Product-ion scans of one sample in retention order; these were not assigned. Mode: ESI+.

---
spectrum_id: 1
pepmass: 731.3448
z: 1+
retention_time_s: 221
mz_values: [81.071,165.050,241.892,324.905,331.085,347.095,569.307,731.346]
intensity_values: [36,32,36,35,60,33,166,1000]

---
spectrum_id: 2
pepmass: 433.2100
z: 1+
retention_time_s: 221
mz_values: [83.051,111.046,123.119,127.077,129.057,155.073,156.076,173.084,193.125,199.042,202.111,217.111,225.152,381.163,389.182,433.207]
intensity_values: [73,141,45,33,46,1000,113,238,37,52,47,208,20,44,76,373]

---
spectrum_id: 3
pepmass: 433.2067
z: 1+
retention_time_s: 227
mz_values: [83.051,85.030,97.030,111.044,123.119,127.041,127.076,129.056,145.052,151.113,155.070,156.076,173.081,202.111,217.107,345.158,389.180,433.207]
intensity_values: [62,43,42,149,63,56,38,53,56,39,1000,106,193,60,131,32,76,340]

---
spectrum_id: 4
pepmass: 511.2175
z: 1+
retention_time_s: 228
mz_values: [81.071,85.030,91.056,93.071,97.030,105.071,119.087,127.040,147.119,171.119,275.205,281.177,349.242,423.243,465.209,466.212,467.224,511.214]
intensity_values: [32,56,46,42,25,48,20,42,56,44,24,20,23,75,355,114,151,1000]

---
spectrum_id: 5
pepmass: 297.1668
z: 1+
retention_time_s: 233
mz_values: [77.922,79.056,81.071,93.071,95.087,105.071,107.087,123.118,133.066,133.102,202.110,232.930,250.941,281.181,297.167]
intensity_values: [9,12,43,12,21,10,9,15,22,10,11,17,17,10,1000]

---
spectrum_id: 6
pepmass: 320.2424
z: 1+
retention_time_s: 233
mz_values: [81.035,81.071,95.087,111.082,123.119,133.067,143.095,147.118,157.078,175.114,193.122,202.108,225.149,226.154,239.199]
intensity_values: [97,150,82,80,344,66,91,78,62,133,818,95,1000,98,66]

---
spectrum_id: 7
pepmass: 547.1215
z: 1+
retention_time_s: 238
mz_values: [81.071,85.030,86.098,145.103,146.035,147.045,159.118,184.073,187.040,201.055,218.055,257.193,275.205,349.246,352.055,353.060,367.255,547.120]
intensity_values: [32,19,31,21,26,24,24,390,101,196,159,24,58,23,529,164,99,1000]

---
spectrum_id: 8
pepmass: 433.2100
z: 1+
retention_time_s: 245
mz_values: [81.071,83.051,111.044,123.119,127.077,129.056,143.096,155.070,156.076,173.081,202.110,217.107,261.137,389.182,433.207]
intensity_values: [52,69,150,50,50,41,43,1000,87,217,24,128,21,115,376]

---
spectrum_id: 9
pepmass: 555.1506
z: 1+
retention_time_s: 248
mz_values: [147.044,177.054,270.051,315.050,316.056,331.081,332.084,333.086,555.149]
intensity_values: [21,25,37,127,68,1000,222,25,97]

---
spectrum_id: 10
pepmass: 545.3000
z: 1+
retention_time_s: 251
mz_values: [81.035,81.071,107.087,119.087,133.067,133.101,151.114,193.125,211.136,253.148,273.189,275.201,285.174,291.195,292.203,349.238,365.232,366.243]
intensity_values: [260,389,266,240,343,450,230,381,241,261,387,668,473,476,226,961,1000,313]

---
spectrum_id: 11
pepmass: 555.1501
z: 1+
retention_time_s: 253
mz_values: [145.028,169.050,177.055,270.052,315.050,316.056,331.081,332.084,333.086,555.150]
intensity_values: [57,37,261,38,123,70,1000,233,30,59]

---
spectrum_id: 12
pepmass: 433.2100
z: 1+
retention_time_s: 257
mz_values: [81.071,83.050,111.046,123.118,127.077,129.056,155.070,156.076,173.081,202.109,217.107,365.236,389.180,433.207]
intensity_values: [23,104,143,35,55,43,1000,114,253,23,151,45,91,331]

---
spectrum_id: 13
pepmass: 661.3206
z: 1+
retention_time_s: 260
mz_values: [131.152,452.856,465.289,661.319]
intensity_values: [24,26,82,1000]

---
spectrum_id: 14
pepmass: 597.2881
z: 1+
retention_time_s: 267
mz_values: [85.030,185.043,235.961,331.107,333.197,342.877,389.233,453.219,482.219,551.283,552.285,553.307,554.307,597.288]
intensity_values: [27,29,27,140,43,26,33,140,35,1000,393,150,30,807]

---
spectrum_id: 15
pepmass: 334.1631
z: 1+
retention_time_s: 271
mz_values: [81.071,87.045,123.118,143.096,202.110,262.142,272.106,277.180,290.143,290.173,291.177]
intensity_values: [40,30,29,22,26,151,21,37,47,1000,220]

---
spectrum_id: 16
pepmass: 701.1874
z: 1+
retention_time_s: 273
mz_values: [133.103,137.060,147.046,160.054,175.075,201.057,270.093,273.080,314.082,315.092,329.072,331.086,374.985,453.118,454.130,503.143,573.495,687.813]
intensity_values: [68,827,317,251,488,223,251,73,112,542,270,138,65,1000,332,67,135,66]

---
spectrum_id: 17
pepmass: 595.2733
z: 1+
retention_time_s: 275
mz_values: [109.103,133.103,283.069,287.060,299.060,300.062,329.069,331.087,339.090,395.082,396.086,413.094,431.105,432.110,549.276,550.279,551.293,595.272]
intensity_values: [39,33,29,121,130,32,33,162,31,119,50,197,162,45,157,50,43,1000]

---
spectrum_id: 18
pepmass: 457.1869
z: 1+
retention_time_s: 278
mz_values: [105.071,123.082,133.065,134.068,457.193]
intensity_values: [42,21,1000,109,75]

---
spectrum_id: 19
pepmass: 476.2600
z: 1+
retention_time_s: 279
mz_values: [81.034,83.050,93.071,107.087,111.046,129.056,133.065,134.068,151.078,279.122,297.102,297.133,298.136]
intensity_values: [46,29,22,21,27,30,1000,120,36,86,23,394,75]

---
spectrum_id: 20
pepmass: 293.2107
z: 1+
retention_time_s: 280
mz_values: [81.070,87.046,93.070,95.050,95.087,105.071,107.086,109.102,119.087,121.101,125.098,133.101,145.103,149.096,163.112,223.132,275.200,276.208]
intensity_values: [398,223,302,651,369,239,345,227,310,254,188,255,203,312,356,427,1000,221]

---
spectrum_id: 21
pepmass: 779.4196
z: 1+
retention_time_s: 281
mz_values: [81.034,81.071,83.087,85.030,86.097,91.923,146.983,184.073,193.125,275.312,369.439,371.279,469.203,470.213,527.502,551.285,552.295,779.418]
intensity_values: [21,29,19,18,33,18,26,326,23,19,20,17,192,64,18,154,34,1000]

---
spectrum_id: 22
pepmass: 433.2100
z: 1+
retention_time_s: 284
mz_values: [81.071,83.051,101.061,109.066,111.046,119.087,123.118,129.056,133.066,155.070,156.074,173.081,217.107,389.182,433.207]
intensity_values: [21,99,36,20,131,60,20,51,29,1000,85,217,148,89,335]

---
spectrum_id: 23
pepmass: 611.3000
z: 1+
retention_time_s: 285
mz_values: [81.071,90.074,91.056,93.071,95.087,100.948,103.881,107.087,164.935,216.146,275.206,303.056,335.258,336.265,527.216,565.299,566.312,611.303]
intensity_values: [77,22,22,33,78,18,20,33,22,21,19,113,347,31,32,257,106,1000]

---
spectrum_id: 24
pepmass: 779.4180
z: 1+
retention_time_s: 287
mz_values: [86.098,146.983,184.076,332.788,351.128,469.214,551.289,623.554,682.668,779.416]
intensity_values: [137,65,840,35,39,206,157,41,42,1000]

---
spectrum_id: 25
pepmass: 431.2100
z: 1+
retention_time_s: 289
mz_values: [83.051,107.086,111.044,119.086,129.055,133.065,134.068,135.081,147.065,151.075,155.070,173.081,217.111,279.122]
intensity_values: [27,46,49,202,51,1000,116,74,21,50,206,43,32,45]

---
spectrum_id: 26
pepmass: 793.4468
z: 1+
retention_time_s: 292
mz_values: [135.080,279.122,379.245,380.249,437.193,438.197,439.199]
intensity_values: [56,28,149,29,1000,287,32]

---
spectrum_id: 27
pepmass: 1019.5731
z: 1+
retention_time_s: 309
mz_values: [195.003,311.257,505.254,506.269,537.192,537.224,537.303,538.307,539.321]
intensity_values: [350,54,123,30,25,40,1000,348,29]

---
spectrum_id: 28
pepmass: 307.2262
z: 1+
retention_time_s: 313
mz_values: [79.055,81.070,91.055,93.070,95.086,105.070,107.086,109.065,109.102,111.044,119.086,121.101,123.081,131.086,133.101,145.101,147.117,275.200]
intensity_values: [269,669,256,411,495,388,432,221,323,1000,440,379,217,237,501,306,315,626]

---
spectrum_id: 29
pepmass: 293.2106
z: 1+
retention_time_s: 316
mz_values: [79.055,81.071,91.055,93.070,95.086,97.065,105.070,107.086,109.065,109.102,119.086,121.101,133.101,135.119,147.117,275.201,277.216,293.209]
intensity_values: [141,387,132,195,231,169,197,184,151,163,209,157,241,127,182,500,181,1000]

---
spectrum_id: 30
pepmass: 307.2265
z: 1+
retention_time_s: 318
mz_values: [79.055,81.071,93.070,95.050,95.086,105.070,107.086,109.065,109.102,119.086,121.101,131.086,133.101,145.101,147.117,159.119,275.200,307.231]
intensity_values: [340,1000,551,298,523,543,452,585,406,580,729,302,612,389,376,337,788,525]

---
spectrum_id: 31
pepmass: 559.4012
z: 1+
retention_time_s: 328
mz_values: [79.056,81.071,91.056,93.072,95.087,105.072,107.087,119.087,121.103,135.119,147.119,163.114,171.120,227.132,281.180,335.258,541.389,543.368]
intensity_values: [520,528,371,742,582,384,400,311,298,369,485,336,340,524,397,1000,462,361]

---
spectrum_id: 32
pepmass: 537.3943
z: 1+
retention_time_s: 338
mz_values: [369.207,537.395]
intensity_values: [7,1000]

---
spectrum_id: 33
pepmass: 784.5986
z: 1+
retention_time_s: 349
mz_values: [81.070,86.097,125.000,137.060,184.073,185.077,262.253,263.257,277.180,304.263,586.555,613.446,645.472]
intensity_values: [20,110,60,36,1000,74,137,31,45,32,21,34,27]

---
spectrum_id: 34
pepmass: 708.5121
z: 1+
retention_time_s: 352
mz_values: [184.073,327.077,383.140,384.144,439.203,440.206,495.265,496.269,497.272,551.328,552.332,597.485,607.391,608.394,609.398,663.453,664.456,665.461]
intensity_values: [34,117,320,85,616,207,1000,395,49,457,212,33,468,240,43,375,209,42]

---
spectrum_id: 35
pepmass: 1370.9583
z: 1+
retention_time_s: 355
mz_values: [327.078,383.140,384.144,439.203,440.206,495.266,496.269,497.274,551.328,552.332,607.391,608.394,609.399,663.453,664.457,665.460,708.510,709.516]
intensity_values: [39,152,31,425,98,1000,297,24,592,198,579,229,23,941,400,37,85,42]

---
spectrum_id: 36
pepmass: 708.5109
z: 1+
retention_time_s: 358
mz_values: [327.078,383.141,384.144,439.203,440.206,441.211,495.266,496.269,497.272,551.328,552.332,553.334,607.391,608.394,609.397,663.453,664.457,665.460]
intensity_values: [101,278,85,536,188,28,1000,420,61,515,249,38,527,286,55,422,262,47]

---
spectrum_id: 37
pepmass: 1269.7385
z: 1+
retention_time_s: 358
mz_values: [460.224,461.233,547.270,548.273,607.195,607.291,608.295,609.296]
intensity_values: [25,42,229,78,36,1000,358,26]

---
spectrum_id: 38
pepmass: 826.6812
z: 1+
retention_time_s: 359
mz_values: [81.071,95.087,107.087,121.103,133.103,165.116,184.076,250.257,262.227,262.253,263.256,280.268,311.300,337.277,628.600,629.620,630.627,646.627]
intensity_values: [78,92,65,80,38,319,403,76,49,1000,176,74,106,39,174,93,37,109]

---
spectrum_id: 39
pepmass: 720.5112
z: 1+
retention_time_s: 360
mz_values: [95.087,137.061,184.075,383.140,439.203,483.696,495.266,496.275,504.416,505.411,549.506,551.330,552.338,607.391,608.405,615.837,663.456,664.477]
intensity_values: [76,53,54,450,667,49,1000,179,238,64,43,465,58,536,74,46,370,59]

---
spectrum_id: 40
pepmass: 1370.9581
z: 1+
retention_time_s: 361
mz_values: [327.077,383.141,384.144,439.203,440.206,495.266,496.269,497.271,551.328,552.332,607.391,608.394,663.453,664.457,665.460,708.511,709.515]
intensity_values: [41,161,32,440,121,1000,296,25,543,177,497,203,729,317,32,73,30]

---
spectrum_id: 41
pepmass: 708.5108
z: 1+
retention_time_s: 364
mz_values: [327.078,383.140,384.144,439.203,440.206,441.210,495.266,496.269,497.271,551.328,552.332,553.333,607.391,608.394,609.398,663.453,664.456,665.461]
intensity_values: [121,331,93,631,193,24,1000,409,63,452,217,37,428,207,37,347,203,38]

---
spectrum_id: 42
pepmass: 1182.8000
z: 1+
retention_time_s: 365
mz_values: [363.172,383.141,384.151,419.242,439.203,440.206,495.200,495.266,496.270,551.329,552.333,597.491,607.392,608.393,663.453,664.456,665.475,708.522]
intensity_values: [110,156,47,57,509,132,42,1000,344,489,203,130,445,205,782,387,59,51]

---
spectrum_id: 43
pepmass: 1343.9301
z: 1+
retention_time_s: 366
mz_values: [327.082,383.140,384.149,439.203,440.207,495.266,496.268,497.282,533.265,551.330,552.331,593.274,607.391,608.394,609.409,663.453,664.457,665.459]
intensity_values: [46,226,61,477,225,1000,508,85,59,518,315,123,558,335,64,766,561,109]

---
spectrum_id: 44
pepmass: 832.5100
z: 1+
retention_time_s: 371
mz_values: [81.071,85.077,95.087,107.087,109.103,121.103,151.075,191.110,313.279,335.264,406.183,444.156,462.165,463.171,490.160,491.174,522.187,523.190]
intensity_values: [84,54,110,60,65,57,187,75,66,66,57,96,203,80,208,66,1000,360]

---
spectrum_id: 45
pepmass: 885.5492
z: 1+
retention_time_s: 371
mz_values: [85.078,112.089,184.076,459.228,461.240,473.241,515.252,533.266,547.246,548.252,575.277,593.285,607.258,608.268,609.276,825.538,826.551,885.552]
intensity_values: [105,163,120,97,82,81,68,79,260,132,124,62,252,122,90,173,47,1000]

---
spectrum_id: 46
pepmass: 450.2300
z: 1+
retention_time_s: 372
mz_values: [83.087,93.071,95.087,97.103,109.103,111.045,129.056,135.118,155.070,156.076,173.081,217.107,389.188,390.193,405.379,433.207,433.410,434.210]
intensity_values: [42,32,91,39,83,134,39,31,1000,99,234,225,106,30,30,931,36,309]

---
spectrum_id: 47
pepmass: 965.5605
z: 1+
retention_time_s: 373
mz_values: [192.127,251.122,267.113,268.122,279.112,280.122,283.148,295.108,296.112,299.107,327.098,328.107,345.114,355.098,623.214,655.237,687.266,688.269]
intensity_values: [181,125,773,130,546,133,167,1000,209,160,641,113,170,139,278,275,893,344]

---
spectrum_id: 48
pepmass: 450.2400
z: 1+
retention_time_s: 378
mz_values: [83.050,83.087,95.087,97.103,109.102,111.046,127.076,149.134,155.070,156.076,173.081,217.110,386.064,389.188,400.806,433.207,433.414,434.211]
intensity_values: [44,27,30,43,40,108,31,34,1000,83,212,156,23,107,36,655,100,213]

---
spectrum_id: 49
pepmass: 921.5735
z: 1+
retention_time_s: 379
mz_values: [497.255,498.258,522.239,549.213,550.230,555.258,570.284,571.300,581.239,582.243,583.253,599.267,600.269,625.271,642.268,643.275,644.292,921.573]
intensity_values: [1000,389,131,168,155,167,215,126,802,656,340,338,146,175,251,339,135,268]

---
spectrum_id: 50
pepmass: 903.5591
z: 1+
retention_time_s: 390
mz_values: [126.104,128.083,409.208,450.207,522.234,523.239,549.212,550.216,554.261,555.268,581.240,582.243,583.253,593.257,625.266,626.281,860.560,861.565]
intensity_values: [105,71,70,133,76,69,170,139,72,60,1000,639,209,77,207,86,89,98]

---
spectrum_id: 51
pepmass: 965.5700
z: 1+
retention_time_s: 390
mz_values: [85.030,252.130,267.113,268.122,279.113,282.141,283.149,295.107,296.117,327.099,433.140,637.243,687.261,687.377,688.281,709.339,710.340,965.583]
intensity_values: [88,71,393,81,184,79,132,362,74,200,70,70,325,133,160,203,97,1000]

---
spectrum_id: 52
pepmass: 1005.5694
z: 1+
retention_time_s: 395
mz_values: [81.071,85.030,335.260,345.120,405.144,480.075,519.301,549.812,659.374,660.371,681.344,682.363,937.586,938.590,939.609]
intensity_values: [24,35,34,30,57,29,53,27,123,32,209,96,1000,640,112]

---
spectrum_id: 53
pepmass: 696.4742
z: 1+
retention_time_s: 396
mz_values: [327.084,381.125,383.140,384.144,437.187,439.203,440.207,455.197,493.250,495.266,511.260,512.263,567.323,568.326,623.386,624.388,679.448,680.452]
intensity_values: [173,165,495,145,272,666,220,221,358,309,1000,366,688,243,741,366,595,339]

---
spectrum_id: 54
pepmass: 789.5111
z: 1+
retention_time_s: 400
mz_values: [81.071,85.030,95.087,109.102,184.076,198.977,199.024,423.275,483.297,505.284,510.320,511.288,512.303,533.272,534.275,613.483,614.494,789.512]
intensity_values: [20,7,23,9,28,27,7,7,9,7,7,143,30,202,67,55,25,1000]

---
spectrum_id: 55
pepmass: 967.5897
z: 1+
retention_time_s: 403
mz_values: [81.035,81.071,85.030,97.030,109.030,127.041,281.130,375.093,433.138,496.216,497.315,521.312,687.354,711.357,712.375,733.948,937.534,967.596]
intensity_values: [23,21,71,106,23,65,41,57,55,17,23,20,125,213,106,18,23,1000]

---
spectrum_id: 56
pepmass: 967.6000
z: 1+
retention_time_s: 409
mz_values: [81.071,85.030,95.087,127.040,253.100,253.137,281.129,299.141,375.094,433.137,497.314,521.317,639.249,687.376,688.371,711.354,712.376,967.599]
intensity_values: [39,96,31,53,90,48,179,53,35,48,47,34,33,136,43,182,127,1000]

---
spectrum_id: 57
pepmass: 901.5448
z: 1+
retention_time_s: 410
mz_values: [83.087,253.135,489.197,535.244,549.215,550.229,563.229,564.231,581.240,591.230,595.264,605.246,621.245,622.242,623.248,624.256,625.275,901.548]
intensity_values: [39,54,42,167,55,53,745,344,203,113,118,39,60,416,1000,307,162,214]

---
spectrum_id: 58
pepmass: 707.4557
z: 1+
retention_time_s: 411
mz_values: [81.071,83.087,85.102,91.055,93.071,95.087,107.087,109.102,121.102,134.982,451.230,573.500,574.504,577.523,595.469,596.473,597.483,707.465]
intensity_values: [143,51,89,37,133,185,45,46,53,1000,43,171,109,58,780,422,262,289]

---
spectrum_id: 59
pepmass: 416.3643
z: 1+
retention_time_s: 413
mz_values: [122.073,150.068,151.075,152.080,164.083,177.091,191.107,192.110,205.122,416.365]
intensity_values: [27,233,1000,129,44,46,273,51,26,705]

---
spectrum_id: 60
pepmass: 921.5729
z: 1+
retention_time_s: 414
mz_values: [450.208,482.236,497.255,498.258,549.225,550.232,569.224,570.292,581.239,582.245,583.254,599.247,600.261,625.275,642.280,643.275,861.558,904.577]
intensity_values: [97,121,1000,447,172,167,222,159,759,667,270,296,144,169,211,449,126,122]

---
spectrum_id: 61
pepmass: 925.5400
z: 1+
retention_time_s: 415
mz_values: [473.181,486.404,528.218,553.224,556.203,557.210,569.215,570.223,571.240,597.207,604.228,605.232,629.225,630.226,631.235,647.250,648.251,898.413]
intensity_values: [51,49,57,50,147,60,60,87,79,146,56,92,1000,532,75,269,70,48]

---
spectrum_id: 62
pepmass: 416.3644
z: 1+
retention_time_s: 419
mz_values: [83.087,150.068,151.075,152.083,177.093,191.107,192.113,416.365]
intensity_values: [55,252,1000,138,38,284,42,911]

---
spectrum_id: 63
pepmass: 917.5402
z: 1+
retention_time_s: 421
mz_values: [180.814,456.164,550.233,561.224,562.225,563.231,579.222,580.229,591.234,607.268,621.239,623.258,638.241,639.242,640.247,641.264,785.592,917.554]
intensity_values: [67,66,67,73,71,82,1000,433,107,228,419,287,100,887,430,99,67,94]

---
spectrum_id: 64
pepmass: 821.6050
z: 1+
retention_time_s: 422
mz_values: [95.087,158.083,158.120,201.249,251.914,433.276,650.754,652.064,655.550,656.554,657.555,753.454,789.579,790.591,803.591,804.602,816.379,821.605]
intensity_values: [33,41,33,30,30,47,29,30,49,41,35,61,36,34,286,242,39,1000]

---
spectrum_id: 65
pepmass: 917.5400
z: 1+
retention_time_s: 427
mz_values: [533.230,550.229,561.212,562.228,563.232,564.209,575.274,579.223,580.142,580.225,593.251,621.234,622.247,623.258,638.250,639.244,640.249,641.273]
intensity_values: [46,105,287,121,60,52,50,1000,49,372,114,208,60,61,147,708,279,123]

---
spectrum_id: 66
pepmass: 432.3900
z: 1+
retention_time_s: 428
mz_values: [83.087,87.045,111.046,121.066,136.089,137.097,155.070,156.076,164.083,165.091,166.095,167.099,173.083,205.122,206.126,207.132,217.110,432.387]
intensity_values: [29,24,36,25,45,36,249,33,372,1000,593,147,57,65,91,25,37,494]

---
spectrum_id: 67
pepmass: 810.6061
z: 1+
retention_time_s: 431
mz_values: [81.071,95.087,184.073,262.253,313.274,500.318,551.507,630.554,810.606]
intensity_values: [12,12,30,39,28,21,8,5,1000]

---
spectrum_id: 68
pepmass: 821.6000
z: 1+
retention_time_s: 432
mz_values: [85.077,111.021,151.077,158.119,178.875,273.727,309.767,331.131,349.327,406.322,743.063,753.456,754.449,755.469,803.604,821.605]
intensity_values: [52,42,84,53,50,44,47,53,56,58,56,198,49,55,109,1000]

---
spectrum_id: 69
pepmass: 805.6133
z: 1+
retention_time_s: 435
mz_values: [77.898,81.071,83.087,86.098,95.087,133.828,146.982,158.083,184.076,184.963,264.857,437.777,501.808,623.510,655.553,730.936,747.507,805.609]
intensity_values: [17,20,21,84,23,20,189,24,108,18,20,21,21,35,28,20,31,1000]

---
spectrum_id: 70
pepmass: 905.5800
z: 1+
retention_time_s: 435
mz_values: [245.853,473.241,493.228,494.239,535.242,553.221,567.260,568.265,581.248,582.125,582.255,583.249,595.263,626.275,627.282,628.284,629.247,905.578]
intensity_values: [36,34,36,45,44,467,789,353,44,36,136,145,57,393,1000,411,54,762]

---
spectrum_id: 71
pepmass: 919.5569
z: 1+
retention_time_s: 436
mz_values: [267.149,268.156,285.165,311.299,563.240,570.256,571.267,581.244,597.247,598.245,599.259,609.246,623.260,624.261,640.258,641.260,642.264,643.271]
intensity_values: [542,130,96,107,35,41,37,77,140,169,104,95,118,49,34,1000,530,51]

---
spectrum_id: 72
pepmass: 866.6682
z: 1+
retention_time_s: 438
mz_values: [95.087,184.076,196.048,267.790,299.094,500.327,638.495,639.495,641.523,864.569,866.669]
intensity_values: [6,8,7,6,6,22,9,10,22,6,1000]

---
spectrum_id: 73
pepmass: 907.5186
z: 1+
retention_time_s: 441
mz_values: [467.179,469.195,495.167,496.168,497.177,541.207,542.208,553.220,554.220,569.203,570.205,571.204,597.196,598.200,628.215,629.220,630.221,631.225]
intensity_values: [50,56,317,241,113,184,88,365,147,1000,579,151,214,132,509,832,458,131]

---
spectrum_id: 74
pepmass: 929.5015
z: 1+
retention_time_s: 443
mz_values: [574.182,575.188,576.191,577.182,578.182,591.185,592.188,593.201,618.180,619.179,620.195,650.204,651.206,652.210,653.218,792.607,793.614]
intensity_values: [617,1000,448,140,28,238,150,78,21,107,55,52,477,314,65,49,75]

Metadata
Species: Zea mays
Acquired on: Q-Exactive
Health: healthy
Method: Q-Exactive LC-MS/MS
Title: 3D-Maize I
